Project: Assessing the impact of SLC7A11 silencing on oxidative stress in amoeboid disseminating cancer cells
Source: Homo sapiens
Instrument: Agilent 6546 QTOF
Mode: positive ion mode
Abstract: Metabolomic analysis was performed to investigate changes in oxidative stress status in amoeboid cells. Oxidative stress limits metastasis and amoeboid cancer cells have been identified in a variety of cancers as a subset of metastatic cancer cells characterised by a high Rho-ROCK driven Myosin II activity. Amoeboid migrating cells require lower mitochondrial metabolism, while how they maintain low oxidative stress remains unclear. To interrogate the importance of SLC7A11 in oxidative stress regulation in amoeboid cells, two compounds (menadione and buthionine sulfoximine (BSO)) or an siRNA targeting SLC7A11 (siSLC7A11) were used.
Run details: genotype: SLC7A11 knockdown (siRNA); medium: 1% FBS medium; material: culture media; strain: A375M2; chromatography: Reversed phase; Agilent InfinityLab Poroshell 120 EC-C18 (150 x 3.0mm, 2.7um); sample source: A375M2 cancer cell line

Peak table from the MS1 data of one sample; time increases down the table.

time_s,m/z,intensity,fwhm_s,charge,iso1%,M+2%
266,352.096,2.7e4,7,1,32,19
266,122.069,2.0e4,62,-,-,-
266,396.072,1.5e4,7,1,20,-
266,127.049,1.2e4,11,-,-,-
266,374.079,1.1e4,10,-,-,-
266,481.138,1.1e4,7,1,33,-
266,547.096,1.1e4,9,1,32,-
266,519.090,7.4e3,9,-,-,-
266,606.097,6.3e3,6,1,42,-
267,110.974,3.4e4,11,-,-,-
267,227.032,1.3e4,8,-,-,-
267,401.007,1.2e4,10,-,-,-
267,423.133,1.1e4,7,1,38,-
267,612.115,8.7e3,8,1,32,-
267,387.068,6.7e3,10,-,-,-
267,581.982,6.5e3,8,-,-,-
267,590.124,5.9e3,6,-,-,-
267,525.101,5.5e3,8,-,-,-
268,414.995,3.7e4,8,1,12,-
268,214.001,1.8e4,9,-,-,-
268,461.093,1.7e4,7,1,17,-
268,436.976,1.6e4,10,1,16,-
268,198.023,9.6e3,13,-,-,-
268,399.017,8.3e3,9,1,30,-
268,152.018,7.9e3,8,-,-,-
268,467.109,7.1e3,7,-,-,-
268,618.133,6.1e3,6,-,-,-
269,458.959,1.1e4,10,-,-,-
269,258.027,9.7e3,8,-,-,-
269,452.942,9.7e3,10,-,-,-
269,538.189,8.1e3,11,-,-,-
269,166.016,6.4e3,10,-,-,-
271,514.074,7.1e3,16,-,-,-
271,381.905,6.9e3,17,-,-,-
271,280.008,6.5e3,8,-,-,-
272,129.101,6.6e3,13,-,-,-
272,351.043,6.0e3,6,-,-,-
273,171.111,1.3e4,12,-,-,-
274,135.002,9.8e3,19,-,-,-
274,126.127,5.6e3,19,-,-,-
275,144.047,6.3e3,36,-,-,-
276,258.880,7.8e3,28,-,-,-
276,246.933,6.8e3,29,-,-,-
277,267.143,1.7e4,45,1,20,-
278,264.897,6.6e3,26,-,-,-
279,117.930,6.6e3,26,-,-,-
280,236.898,3.1e4,40,-,-,-
281,200.928,5.9e3,52,-,-,-
282,298.868,5.8e3,20,-,-,-
284,203.051,3.1e4,24,-,-,-
284,294.140,1.2e4,19,1,20,-
287,126.935,9.6e3,28,-,-,-
288,348.911,7.6e3,34,-,-,-
289,342.894,1.4e4,57,-,-,-
290,394.979,9.5e3,31,-,-,-
290,326.917,6.7e3,17,-,-,-
291,214.926,1.1e4,31,-,-,-
294,312.103,1.2e4,28,-,-,-
294,658.914,6.2e3,28,-,-,-
295,482.953,1.2e4,30,-,-,-
297,187.096,7.2e3,26,-,-,-
298,167.091,8.2e3,7,-,-,-
300,113.008,1.3e4,18,-,-,-
300,620.968,1.2e4,28,1,16,-
300,326.928,1.1e4,40,-,-,-
300,112.038,7.8e3,29,-,-,-
301,157.096,3.6e4,26,1,14,-
301,213.085,2.5e4,24,1,16,-
301,260.195,2.2e4,17,1,22,-
301,304.948,1.6e4,34,-,-,-
301,262.127,1.3e4,6,-,-,-
301,115.086,1.0e4,16,-,-,-
301,329.063,7.0e3,21,-,-,-
301,132.065,6.7e3,25,-,-,-
301,302.120,6.5e3,9,-,-,-
302,275.059,4.0e4,29,1,12,-
302,281.122,3.9e4,10,1,16,-
302,128.985,3.8e4,13,-,-,-
302,110.975,3.3e4,15,-,-,-
302,466.987,2.9e4,22,-,-,-
302,167.080,1.9e4,23,1,14,-
302,235.117,1.8e4,11,-,-,-
302,429.028,1.5e4,19,1,25,-
302,255.095,8.2e3,14,-,-,-
302,499.131,8.2e3,20,1,26,-
302,451.011,7.8e3,12,1,29,33
302,174.990,7.5e3,13,-,-,-
302,434.140,7.3e3,14,-,-,-
302,203.101,7.2e3,23,-,-,-
302,472.097,6.1e3,16,-,-,-
302,326.917,6.0e3,36,-,-,-
302,116.033,5.9e3,23,-,-,-
302,139.085,5.8e3,33,-,-,-
302,213.122,5.7e3,7,-,-,-
303,108.080,3.1e4,20,1,13,-
303,218.938,1.6e4,74,-,-,-
303,450.115,1.5e4,13,1,23,-
303,116.070,1.2e4,6,-,-,-
303,374.902,1.2e4,26,1,18,27
303,290.121,1.1e4,20,-,-,-
303,240.133,1.0e4,5,-,-,-
303,488.969,1.0e4,25,-,-,-
303,664.930,8.8e3,12,1,24,-
303,642.946,8.7e3,22,-,-,-
303,100.075,8.4e3,7,-,-,-
303,473.002,7.4e3,18,-,-,-
303,615.915,6.8e3,19,-,-,-
303,106.064,6.7e3,23,-,-,-
303,198.961,6.5e3,46,-,-,-
303,227.101,6.4e3,23,-,-,-
303,269.051,5.7e3,22,-,-,-
304,226.043,3.1e4,22,1,13,-
304,143.080,3.0e4,30,1,10,-
304,100.990,2.5e4,13,-,-,-
304,101.038,1.1e4,22,-,-,-
304,577.062,9.8e3,16,1,31,-
304,439.953,9.6e3,31,-,-,-
304,105.051,9.1e3,27,-,-,-
304,173.011,9.0e3,11,-,-,-
304,358.043,8.9e3,18,-,-,-
304,593.932,8.7e3,30,-,-,-
304,139.023,7.2e3,11,-,-,-
304,206.011,6.9e3,21,-,-,-
304,290.960,6.8e3,11,-,-,-
304,632.785,6.1e3,8,-,-,-
304,664.024,5.6e3,23,-,-,-
304,412.168,5.5e3,18,-,-,-
305,286.174,2.7e4,6,1,15,-
305,417.971,2.6e4,25,-,-,-
305,363.153,2.5e4,16,1,25,-
305,401.099,2.2e4,18,1,26,-
305,219.016,2.0e4,11,-,-,-
305,380.012,1.7e4,22,1,31,20
305,385.132,1.3e4,16,1,25,-
305,420.105,1.2e4,18,-,-,-
305,106.047,8.8e3,27,-,-,-
305,266.032,7.0e3,29,-,-,-
305,423.081,6.7e3,15,-,-,-
305,404.127,6.5e3,14,-,-,-
305,102.045,6.0e3,19,-,-,-
305,294.080,5.6e3,14,-,-,-
306,310.058,2.0e4,15,-,-,-
306,374.914,1.1e4,17,-,-,-
306,582.172,1.0e4,16,1,45,-
306,599.042,9.4e3,19,1,26,-
306,332.039,8.7e3,14,-,-,-
306,401.994,8.2e3,23,-,-,-
306,288.970,8.2e3,30,-,-,-
306,631.187,6.7e3,13,1,42,-
307,137.086,2.0e4,25,-,-,-
307,220.035,1.4e4,25,-,-,-
307,313.148,1.2e4,19,-,-,-
307,104.057,9.7e3,25,-,-,-
307,344.056,7.1e3,15,-,-,-
307,411.962,5.7e3,18,-,-,-
308,117.056,4.1e4,23,-,-,-
308,135.067,1.9e4,18,-,-,-
308,166.066,6.5e3,21,-,-,-
309,220.027,2.2e4,27,-,-,-
309,280.088,1.4e4,45,-,-,-
309,121.071,1.3e4,26,-,-,-
310,352.159,6.2e3,17,-,-,-
313,150.055,3.2e4,20,1,14,-
313,112.050,3.2e4,30,-,-,-
313,204.121,2.2e4,9,-,-,-
313,571.952,1.1e4,33,-,-,-
315,130.085,3.5e4,15,1,10,-
316,254.148,1.3e4,16,-,-,-
316,258.107,1.0e4,26,-,-,-
316,122.059,9.5e3,19,-,-,-
316,112.075,8.9e3,13,-,-,-
316,199.106,6.2e3,17,-,-,-
316,470.101,6.0e3,13,-,-,-
317,181.096,3.9e4,14,-,-,-
317,199.070,1.1e4,19,-,-,-
317,210.140,1.1e4,17,-,-,-
318,147.111,8.9e3,14,-,-,-
318,662.031,8.8e3,16,1,25,-
318,295.144,7.1e3,14,-,-,-
318,609.899,6.4e3,33,-,-,-
318,110.096,6.4e3,14,-,-,-
318,227.137,6.3e3,17,-,-,-
318,508.049,6.2e3,18,-,-,-
319,104.052,2.9e4,11,-,-,-
319,486.068,1.6e4,14,1,21,-
319,433.937,1.1e4,35,-,-,-
320,102.054,1.9e4,11,-,-,-
320,363.966,1.0e4,10,-,-,-
321,298.868,7.8e3,17,-,-,-
321,316.122,6.5e3,17,-,-,-
321,105.000,5.6e3,10,-,-,-
322,294.140,4.0e4,14,-,-,-
322,332.191,8.5e3,32,-,-,-
323,230.889,7.0e3,50,-,-,-
324,330.200,1.6e4,31,1,20,13
326,196.915,9.5e3,47,-,-,-
326,252.142,6.2e3,59,-,-,-
327,171.112,1.1e4,27,-,-,-
328,922.003,1.1e4,70,1,19,-
329,374.903,1.3e4,56,1,20,-
330,450.807,6.9e3,23,-,-,-
330,252.864,6.4e3,31,-,-,-
331,428.827,2.3e4,51,-,-,-
331,406.851,5.8e3,47,-,-,-
332,198.939,2.1e4,53,1,21,-
332,140.949,8.0e3,48,-,-,-
332,376.891,7.7e3,102,-,-,-
333,176.970,3.7e4,44,-,-,-
333,604.789,9.2e3,44,-,-,-
335,237.083,2.0e4,32,-,-,-
335,116.940,2.0e4,53,-,-,-
335,180.929,1.3e4,48,-,-,-
335,246.933,6.7e3,47,-,-,-
336,102.925,2.0e4,46,-,-,-
337,626.771,6.9e3,47,-,-,-
337,368.873,6.8e3,24,-,-,-
338,218.888,9.6e3,54,-,-,-
338,372.869,8.7e3,56,-,-,-
338,258.880,6.6e3,43,-,-,-
339,214.926,1.4e4,26,-,-,-
339,330.927,7.3e3,25,-,-,-
340,298.868,8.2e3,33,-,-,-
340,127.086,7.9e3,28,-,-,-
341,566.842,1.3e4,91,-,-,-
341,117.930,8.4e3,21,-,-,-
344,352.908,6.8e3,25,-,-,-
347,203.051,1.1e4,45,-,-,-
350,394.850,6.2e3,76,-,-,-
351,440.859,1.2e4,57,-,-,-
351,264.897,6.1e3,40,-,-,-
352,383.959,1.1e4,28,-,-,-
353,588.823,1.2e4,73,-,-,-
354,412.861,3.5e4,56,-,-,-
354,450.810,7.3e3,49,-,-,-
355,456.825,1.4e4,44,-,-,-
355,462.841,6.6e3,39,-,-,-
356,285.176,9.1e3,19,1,24,-
356,565.936,8.5e3,25,-,-,-
356,373.996,5.6e3,21,1,30,-
357,543.954,1.2e4,25,-,-,-
357,389.974,1.1e4,27,-,-,-
357,632.786,1.0e4,44,-,-,-
357,170.056,1.0e4,21,-,-,-
357,654.767,8.7e3,36,-,-,-
357,676.751,6.6e3,26,-,-,-
358,170.048,8.9e3,41,-,-,-
359,242.915,2.8e4,40,-,-,-
359,434.843,2.0e4,49,-,-,-
359,263.195,7.3e3,23,-,-,-
359,285.164,7.2e3,24,-,-,-
360,367.992,3.1e4,26,-,-,-
360,176.064,2.6e4,21,1,10,-
360,352.015,1.1e4,27,1,32,-
361,347.014,7.6e3,29,-,-,-
361,200.075,7.3e3,22,-,-,-
361,323.123,7.3e3,19,-,-,-
361,521.973,7.1e3,30,-,-,-
362,202.923,2.1e4,69,-,-,-
362,301.141,1.9e4,21,1,17,-
362,330.033,1.3e4,43,-,-,-
362,610.804,1.1e4,54,-,-,-
362,477.104,8.5e3,25,-,-,-
362,332.022,6.1e3,46,-,-,-
363,418.876,1.3e4,56,-,-,-
363,499.086,1.3e4,22,1,27,-
363,432.235,9.3e3,19,-,-,-
364,216.053,1.5e4,29,-,-,-
365,245.049,1.3e4,12,-,-,-
365,436.976,9.2e3,12,1,25,-
365,370.126,8.6e3,12,1,22,-
365,239.040,6.8e3,8,-,-,-
366,328.098,1.1e4,27,1,24,-
366,374.913,9.7e3,70,-,-,-
366,220.943,7.7e3,4,-,-,-
367,346.024,7.0e3,8,-,-,-
367,239.033,6.8e3,12,-,-,-
368,113.070,2.7e4,12,1,10,-
368,414.995,1.8e4,12,1,12,-
368,431.058,7.8e3,10,-,-,-
369,133.104,2.3e4,30,-,-,-
370,201.085,3.3e4,9,-,-,-
370,396.894,1.8e4,66,-,-,-
370,115.074,1.0e4,49,-,-,-
370,450.906,9.8e3,16,-,-,-
370,230.989,6.5e3,11,-,-,-
370,594.838,6.0e3,60,-,-,-
370,258.978,5.9e3,17,-,-,-
371,434.941,1.5e4,12,1,13,-
371,451.003,8.8e3,10,1,20,-
371,407.037,8.2e3,9,-,-,-
371,308.064,6.4e3,34,-,-,-
371,493.167,6.2e3,13,-,-,-
371,648.849,6.0e3,17,-,-,-
372,236.996,3.4e4,11,1,10,-
372,444.987,1.3e4,9,1,17,-
372,444.890,9.0e3,17,-,-,-
373,428.924,3.2e4,14,1,9,-
373,423.005,2.6e4,8,1,14,-
373,604.886,1.1e4,14,1,17,-
373,412.955,1.1e4,11,-,-,-
373,230.980,1.0e4,10,-,-,-
373,642.930,9.7e3,9,-,-,-
373,124.990,8.7e3,11,-,-,-
373,598.968,7.2e3,9,-,-,-
373,456.922,7.0e3,16,-,-,-
373,139.001,6.7e3,11,-,-,-
373,429.010,6.2e3,9,-,-,-
373,818.892,5.7e3,10,-,-,-
373,610.901,5.6e3,10,-,-,-
373,834.957,5.6e3,7,-,-,-
374,111.007,1.1e4,11,-,-,-
374,620.949,9.3e3,10,-,-,-
374,390.965,9.1e3,13,1,34,39
374,346.096,5.7e3,17,1,39,-
375,362.073,1.6e4,14,-,-,-
375,626.868,9.9e3,16,-,-,-
375,582.905,9.4e3,13,-,-,-
376,209.124,2.9e4,12,-,-,-
376,226.127,1.8e4,15,-,-,-
376,374.903,8.5e3,27,-,-,-
377,502.094,8.8e3,15,1,26,-
383,214.926,9.2e3,25,-,-,-
383,354.924,8.7e3,15,-,-,-
383,288.074,7.0e3,13,-,-,-
383,376.906,5.5e3,11,-,-,-
384,370.890,7.5e3,12,-,-,-
385,215.101,1.3e4,29,-,-,-
385,332.942,1.3e4,13,-,-,-
386,699.941,8.8e3,22,-,-,-
386,138.969,7.3e3,17,-,-,-
386,127.085,7.1e3,26,-,-,-
387,237.083,1.3e4,23,-,-,-
387,156.980,1.0e4,16,-,-,-
387,441.163,9.5e3,16,1,24,-
388,110.975,1.7e4,15,-,-,-
388,529.995,1.1e4,38,-,-,-
389,514.028,9.4e3,28,-,-,-
389,299.089,7.9e3,15,-,-,-
389,143.117,6.3e3,13,-,-,-
390,316.098,9.6e3,4,-,-,-
391,129.101,2.9e4,12,-,-,-
392,138.073,1.3e4,30,-,-,-
392,286.021,1.2e4,11,-,-,-
392,475.052,6.4e3,14,-,-,-
392,415.063,6.1e3,9,-,-,-
393,327.981,1.4e4,13,1,21,26
393,461.092,1.0e4,14,1,22,-
393,343.043,7.6e3,10,-,-,-
393,152.018,6.1e3,13,-,-,-
393,445.115,6.0e3,13,-,-,-
394,473.000,3.3e4,9,1,16,-
394,152.031,3.2e4,10,-,-,-
394,297.037,3.2e4,8,1,13,-
394,140.001,3.2e4,9,-,-,-
394,167.996,2.7e4,13,1,10,-
394,426.079,2.2e4,7,1,20,-
394,174.012,1.8e4,10,-,-,-
394,381.906,1.3e4,11,-,-,-
394,519.921,1.1e4,13,-,-,-
394,494.981,1.1e4,8,-,-,-
394,220.068,1.1e4,28,-,-,-
394,555.121,9.6e3,6,-,-,-
394,410.102,9.0e3,7,-,-,-
394,124.023,8.7e3,10,-,-,-
394,668.009,8.1e3,29,-,-,-
394,653.020,7.8e3,14,-,-,-
394,252.142,7.7e3,16,-,-,-
394,541.904,6.6e3,7,-,-,-
394,281.060,6.0e3,8,-,-,-
394,270.044,5.7e3,12,-,-,-
395,276.093,2.3e4,25,1,17,-
395,121.990,2.3e4,11,-,-,-
395,365.939,1.6e4,11,-,-,-
395,423.133,1.4e4,13,1,36,29
395,214.001,1.3e4,13,-,-,-
395,327.065,9.7e3,9,-,-,-
395,705.956,9.2e3,31,-,-,-
395,428.131,7.4e3,9,-,-,-
395,189.050,6.8e3,7,-,-,-
395,170.029,6.4e3,10,-,-,-
395,689.989,5.9e3,28,-,-,-
395,459.012,5.9e3,7,-,-,-
396,508.013,3.4e4,31,-,-,-
396,249.083,1.2e4,24,-,-,-
396,198.023,1.2e4,13,-,-,-
396,457.022,7.1e3,10,-,-,-
397,317.089,1.2e4,28,-,-,-
397,609.182,7.4e3,24,-,-,-
397,801.108,7.3e3,23,-,-,-
398,492.046,1.8e4,29,-,-,-
398,311.082,5.9e3,9,-,-,-
399,294.088,1.5e4,23,-,-,-
399,523.979,1.4e4,30,1,23,-
399,683.975,1.3e4,29,1,24,-
399,124.036,9.9e3,25,-,-,-
399,104.106,8.2e3,25,-,-,-
399,646.022,6.3e3,26,-,-,-
400,277.077,4.0e4,27,-,-,-
400,151.047,7.6e3,22,-,-,-
401,465.205,6.8e3,4,-,-,-
